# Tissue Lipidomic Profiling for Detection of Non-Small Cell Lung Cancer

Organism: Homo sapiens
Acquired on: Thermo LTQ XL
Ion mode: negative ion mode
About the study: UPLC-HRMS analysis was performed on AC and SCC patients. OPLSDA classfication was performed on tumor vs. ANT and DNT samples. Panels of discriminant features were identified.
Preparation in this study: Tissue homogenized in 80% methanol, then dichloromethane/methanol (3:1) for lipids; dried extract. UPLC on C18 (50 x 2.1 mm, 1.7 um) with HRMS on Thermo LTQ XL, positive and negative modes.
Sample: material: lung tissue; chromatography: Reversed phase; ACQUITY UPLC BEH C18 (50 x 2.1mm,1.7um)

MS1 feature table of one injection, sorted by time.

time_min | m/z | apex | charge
1.58 | 112.9976 | 8.4e4 | -
1.61 | 591.4616 | 4.8e5 | -
1.61 | 242.1752 | 4.6e5 | -
1.61 | 511.3624 | 4.6e5 | -
1.61 | 538.4184 | 4.1e5 | -
1.61 | 433.3312 | 4.1e5 | 1
1.61 | 407.3155 | 3.9e5 | -
1.61 | 400.2516 | 3.8e5 | -
1.61 | 548.2955 | 3.8e5 | -
1.61 | 489.3576 | 3.5e5 | -
1.61 | 426.2897 | 3.5e5 | -
1.61 | 136.9977 | 3.4e5 | -
1.61 | 534.3187 | 3.3e5 | -
1.61 | 491.3730 | 3.3e5 | -
1.61 | 844.4970 | 3.0e5 | 1
1.61 | 369.2638 | 2.9e5 | -
1.61 | 784.4766 | 2.5e5 | -
1.61 | 337.2049 | 2.5e5 | -
1.61 | 476.3130 | 2.5e5 | -
1.61 | 375.2298 | 2.5e5 | -
1.61 | 826.4857 | 2.5e5 | -
1.61 | 327.2533 | 2.4e5 | -
1.61 | 459.3259 | 2.3e5 | -
1.61 | 678.3981 | 2.2e5 | -
1.61 | 451.3424 | 2.2e5 | -
1.61 | 604.3609 | 2.1e5 | -
1.61 | 365.2457 | 2.1e5 | -
1.61 | 507.1479 | 1.9e5 | -
1.61 | 532.3398 | 1.9e5 | -
1.61 | 377.2454 | 1.7e5 | -
1.61 | 533.2879 | 1.6e5 | -
1.61 | 171.0650 | 1.5e5 | -
1.61 | 471.3314 | 1.5e5 | -
1.61 | 606.3759 | 1.4e5 | -
1.61 | 269.2115 | 1.4e5 | -
1.61 | 341.2691 | 1.3e5 | -
1.61 | 311.2009 | 1.3e5 | -
1.61 | 159.0649 | 1.2e5 | -
1.61 | 123.9005 | 1.2e5 | -
1.61 | 297.1522 | 1.0e5 | -
1.61 | 370.2414 | 9.9e4 | -
1.61 | 165.0180 | 9.8e4 | -
1.61 | 134.0344 | 8.7e4 | -
1.61 | 116.0337 | 7.4e4 | -
1.61 | 397.3320 | 6.7e4 | -
1.64 | 139.0055 | 4.9e5 | -
1.64 | 121.0027 | 4.7e5 | -
1.64 | 383.3156 | 4.6e5 | -
1.64 | 818.4814 | 4.2e5 | 1
1.64 | 802.4869 | 3.8e5 | -
1.64 | 339.2533 | 3.6e5 | -
1.64 | 828.5018 | 3.2e5 | 1
1.64 | 221.1536 | 2.5e5 | -
1.64 | 128.9660 | 2.3e5 | -
1.64 | 449.2692 | 2.3e5 | -
1.64 | 589.4461 | 2.2e5 | -
1.64 | 560.3345 | 2.0e5 | -
1.64 | 471.3473 | 1.9e5 | -
1.64 | 116.0238 | 1.7e5 | -
1.64 | 222.0146 | 1.7e5 | -
1.64 | 164.0087 | 1.6e5 | -
1.64 | 443.2807 | 1.5e5 | -
1.64 | 804.5064 | 1.3e5 | -
1.64 | 505.1481 | 1.2e5 | -
1.64 | 321.2191 | 1.2e5 | -
1.64 | 204.0041 | 1.1e5 | -
1.64 | 245.1023 | 1.1e5 | -
1.67 | 467.3733 | 5.4e5 | 1
1.67 | 573.4512 | 4.1e5 | 1
1.67 | 337.2742 | 1.1e5 | -
1.67 | 173.0444 | 1.0e5 | -
1.67 | 152.0086 | 8.9e4 | -
1.67 | 596.3563 | 8.7e4 | -
1.71 | 872.5276 | 6.6e4 | -
1.71 | 611.1438 | 6.5e4 | -
1.71 | 147.0014 | 5.0e4 | -
1.74 | 730.4657 | 4.8e5 | -
1.74 | 340.2848 | 2.1e5 | -
1.74 | 380.3163 | 2.0e5 | -
1.74 | 539.4310 | 2.0e5 | -
1.74 | 386.2726 | 1.9e5 | -
1.74 | 801.4930 | 1.3e5 | -
1.74 | 173.1030 | 7.1e4 | -
1.74 | 640.3977 | 6.9e4 | -
1.74 | 628.3543 | 6.4e4 | -
1.78 | 444.3144 | 5.4e5 | 1
1.78 | 552.3301 | 3.5e5 | 1
1.78 | 945.6299 | 1.8e5 | 1
1.78 | 582.3774 | 1.6e5 | -
1.78 | 305.2479 | 1.1e5 | -
1.78 | 116.0790 | 1.0e5 | -
1.78 | 325.2742 | 9.7e4 | -
1.78 | 171.0187 | 5.5e4 | -
1.78 | 563.3544 | 5.0e4 | -
1.78 | 234.0147 | 4.5e4 | -
1.78 | 127.9722 | 3.4e4 | -
1.81 | 958.9264 | 3.3e5 | -
1.81 | 929.6355 | 2.8e5 | 1
1.81 | 464.2871 | 2.3e5 | -
1.81 | 532.3007 | 2.2e5 | 1
